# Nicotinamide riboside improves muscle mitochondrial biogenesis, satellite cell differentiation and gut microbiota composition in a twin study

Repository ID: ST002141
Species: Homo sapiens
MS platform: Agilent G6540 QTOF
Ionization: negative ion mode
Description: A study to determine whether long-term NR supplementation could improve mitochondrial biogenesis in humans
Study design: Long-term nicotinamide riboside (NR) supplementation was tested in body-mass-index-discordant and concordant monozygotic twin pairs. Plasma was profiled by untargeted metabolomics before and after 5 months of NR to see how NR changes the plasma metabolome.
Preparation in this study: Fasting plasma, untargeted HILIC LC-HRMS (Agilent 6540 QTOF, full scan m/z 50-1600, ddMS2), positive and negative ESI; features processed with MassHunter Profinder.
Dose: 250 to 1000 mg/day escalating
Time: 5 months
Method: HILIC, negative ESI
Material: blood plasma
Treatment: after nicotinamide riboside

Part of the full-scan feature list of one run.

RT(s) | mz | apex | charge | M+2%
279 | 1268.769 | 1.3e3 | - | -
280 | 1132.795 | 1.7e3 | 1 | -
280 | 996.819 | 1.5e3 | 1 | -
280 | 1200.782 | 1.4e3 | 1 | -
281 | 656.885 | 3.1e3 | - | -
281 | 724.873 | 3.0e3 | 1 | -
281 | 860.846 | 2.0e3 | - | -
281 | 1064.809 | 1.9e3 | - | -
281 | 1030.816 | 1.4e3 | - | -
282 | 928.833 | 1.9e3 | 1 | -
282 | 792.859 | 2.7e3 | 1 | -
296 | 167.022 | 1.2e4 | 1 | -
296 | 235.008 | 1.3e3 | - | -
297 | 335.051 | 5.1e3 | 1 | -
299 | 456.992 | 1.3e3 | - | -
306 | 344.985 | 1.3e3 | - | -
309 | 268.987 | 1.5e3 | - | -
311 | 458.991 | 1.5e3 | - | -
314 | 344.985 | 1.4e3 | - | -
315 | 367.106 | 4.8e3 | 1 | -
315 | 316.042 | 1.5e3 | - | -
315 | 240.991 | 1.3e3 | - | -
316 | 216.036 | 1.4e3 | - | -
316 | 61.989 | 1.3e3 | - | -
317 | 194.989 | 2.3e3 | - | -
317 | 218.989 | 1.4e3 | - | -
318 | 180.060 | 1.9e3 | - | -
318 | 143.035 | 1.4e3 | - | -
318 | 259.000 | 1.3e3 | - | -
319 | 293.049 | 2.6e4 | 1 | -
319 | 215.033 | 1.7e4 | - | -
319 | 276.993 | 1.6e3 | - | -
319 | 275.059 | 1.5e3 | - | -
320 | 112.986 | 4.8e4 | - | -
320 | 217.030 | 6.2e3 | - | -
320 | 119.035 | 3.4e3 | - | -
320 | 162.983 | 2.4e3 | - | -
321 | 226.065 | 1.6e3 | - | -
321 | 341.000 | 1.4e3 | - | -
321 | 376.989 | 1.3e3 | - | -
321 | 326.991 | 1.5e3 | - | -
322 | 161.046 | 3.4e3 | - | -
322 | 344.982 | 1.3e3 | - | -
323 | 59.014 | 1.3e3 | - | -
323 | 294.986 | 1.6e3 | - | -
324 | 144.992 | 2.4e3 | - | -
324 | 84.009 | 1.8e3 | - | -
325 | 89.024 | 4.5e3 | - | -
325 | 244.988 | 2.4e3 | - | -
325 | 264.072 | 2.2e3 | - | -
325 | 113.989 | 1.4e3 | - | -
326 | 179.056 | 2.7e4 | - | -
326 | 225.062 | 1.4e4 | - | -
326 | 230.988 | 1.6e3 | - | -
328 | 294.985 | 1.4e3 | - | -
331 | 124.007 | 5.9e3 | - | -
331 | 271.004 | 3.5e3 | - | -
338 | 248.961 | 3.9e3 | - | -
338 | 180.974 | 1.9e3 | - | -
338 | 316.949 | 1.5e3 | - | -
338 | 452.923 | 1.4e3 | - | -
348 | 350.992 | 1.4e3 | - | -
356 | 118.051 | 2.6e3 | - | -
356 | 186.039 | 1.6e3 | - | -
365 | 170.991 | 2.7e3 | - | -
371 | 324.994 | 1.3e3 | - | -
376 | 145.062 | 2.9e4 | 1 | -
376 | 313.113 | 4.0e3 | - | -
376 | 356.994 | 1.3e3 | - | -
376 | 213.049 | 2.5e3 | - | -
376 | 218.989 | 1.3e3 | - | -
378 | 374.991 | 1.5e3 | - | -
379 | 104.035 | 1.7e3 | - | -
382 | 187.942 | 1.3e3 | - | -
383 | 231.932 | 3.6e3 | - | -
384 | 138.985 | 3.6e3 | - | -
384 | 689.005 | 2.0e3 | - | -
384 | 1036.017 | 1.7e3 | - | -
384 | 1059.006 | 1.5e3 | - | -
384 | 691.012 | 6.6e3 | 1 | 15
384 | 342.000 | 1.8e3 | - | -
385 | 1037.021 | 3.7e3 | 1 | 23
386 | 276.994 | 1.6e3 | - | -
386 | 291.083 | 1.3e3 | - | -
386 | 690.005 | 3.1e3 | - | -
388 | 366.986 | 1.7e3 | - | -
389 | 366.990 | 2.3e3 | - | -
390 | 174.088 | 1.4e3 | - | -
400 | 366.990 | 1.3e3 | - | -
404 | 264.992 | 1.8e3 | - | -
416 | 154.062 | 4.4e3 | - | -
420 | 326.988 | 1.8e3 | - | -
420 | 348.991 | 1.3e3 | - | -
427 | 173.104 | 1.9e3 | - | -
438 | 162.983 | 1.7e3 | - | -
439 | 276.993 | 1.4e3 | - | -
454 | 158.979 | 1.7e3 | - | -
459 | 347.002 | 2.1e3 | - | -
475 | 96.960 | 8.3e3 | - | -
475 | 194.928 | 2.2e4 | - | -
475 | 216.909 | 2.8e3 | - | -
475 | 196.924 | 2.3e3 | - | -
486 | 538.830 | 1.3e3 | - | -
486 | 174.956 | 3.7e3 | - | -
486 | 304.914 | 2.9e3 | - | -
487 | 434.872 | 2.2e3 | - | -
488 | 326.989 | 1.3e3 | - | -
585 | 264.992 | 1.5e3 | - | -
611 | 244.987 | 1.7e3 | - | -
620 | 1033.987 | 1.5e3 | - | -
633 | 102.976 | 1.4e3 | - | -
634 | 180.974 | 1.3e3 | - | -
643 | 944.942 | 2.2e3 | - | -
646 | 994.940 | 2.4e3 | - | -
658 | 408.994 | 1.6e3 | - | -
659 | 318.984 | 1.5e3 | - | -
659 | 400.989 | 1.4e3 | - | -
659 | 422.994 | 1.4e3 | - | -
661 | 713.003 | 1.3e3 | - | -
664 | 338.992 | 1.5e3 | - | -
664 | 372.993 | 1.6e3 | - | -
664 | 386.990 | 1.4e3 | - | -
665 | 426.989 | 1.5e3 | - | -
666 | 605.001 | 1.6e3 | - | -
666 | 761.005 | 1.5e3 | - | -
666 | 336.993 | 1.4e3 | - | -
666 | 458.992 | 1.4e3 | - | -
666 | 632.994 | 1.3e3 | - | -
666 | 350.993 | 2.2e3 | - | -
667 | 326.991 | 2.0e3 | - | -
667 | 494.982 | 1.6e3 | - | -
667 | 525.001 | 1.3e3 | - | -
668 | 450.993 | 1.5e3 | - | -
669 | 394.985 | 1.9e3 | - | -
669 | 460.994 | 1.3e3 | - | -
669 | 330.984 | 1.4e3 | - | -
669 | 256.987 | 1.4e3 | - | -
670 | 715.002 | 1.5e3 | - | -
670 | 719.005 | 1.4e3 | - | -
670 | 567.001 | 1.3e3 | - | -
670 | 619.006 | 1.3e3 | - | -
671 | 294.985 | 2.4e3 | - | -
671 | 314.991 | 1.6e3 | - | -
672 | 412.990 | 1.3e3 | - | -
672 | 344.983 | 2.4e3 | - | -
672 | 497.000 | 1.3e3 | - | -
673 | 244.987 | 3.4e3 | - | -
673 | 444.984 | 1.9e3 | - | -
673 | 280.988 | 1.6e3 | - | -
673 | 619.000 | 1.6e3 | - | -
673 | 470.990 | 1.4e3 | - | -
673 | 743.002 | 1.4e3 | - | -
673 | 400.994 | 1.8e3 | - | -
673 | 259.000 | 1.3e3 | - | -
674 | 376.991 | 1.8e3 | - | -
675 | 324.994 | 1.5e3 | - | -
675 | 524.994 | 1.4e3 | - | -
677 | 342.991 | 1.3e3 | - | -
677 | 428.994 | 1.4e3 | - | -
677 | 330.991 | 1.3e3 | - | -
678 | 430.992 | 1.4e3 | - | -
679 | 368.991 | 1.8e3 | - | -
679 | 394.984 | 1.8e3 | - | -
680 | 360.994 | 1.3e3 | - | -
682 | 318.985 | 1.6e3 | - | -
682 | 681.001 | 1.4e3 | - | -
683 | 322.994 | 1.7e3 | - | -
683 | 470.994 | 1.3e3 | - | -
683 | 274.993 | 1.3e3 | - | -
684 | 679.001 | 1.3e3 | - | -
684 | 607.002 | 1.4e3 | - | -
685 | 230.988 | 1.6e3 | - | -
685 | 346.994 | 1.4e3 | - | -
687 | 294.985 | 1.8e3 | - | -
687 | 280.985 | 1.4e3 | - | -
688 | 478.993 | 1.5e3 | - | -
688 | 444.976 | 1.3e3 | - | -
688 | 410.994 | 1.5e3 | - | -
688 | 446.993 | 1.4e3 | - | -
689 | 318.987 | 1.6e3 | - | -
689 | 418.993 | 1.4e3 | - | -
689 | 555.003 | 1.3e3 | - | -
689 | 364.988 | 1.4e3 | - | -
689 | 312.990 | 1.3e3 | - | -
690 | 341.001 | 1.5e3 | - | -
691 | 644.994 | 1.4e3 | - | -
693 | 324.993 | 1.6e3 | - | -
693 | 322.994 | 1.5e3 | - | -
694 | 426.991 | 1.5e3 | - | -
695 | 563.004 | 1.4e3 | - | -
695 | 569.005 | 1.4e3 | - | -
695 | 364.994 | 1.4e3 | - | -
696 | 360.991 | 1.4e3 | - | -
696 | 506.988 | 1.3e3 | - | -
698 | 334.992 | 1.3e3 | - | -
699 | 527.000 | 1.5e3 | - | -
700 | 400.993 | 1.5e3 | - | -
700 | 434.993 | 1.4e3 | - | -
700 | 637.002 | 1.3e3 | - | -
701 | 587.000 | 1.4e3 | - | -
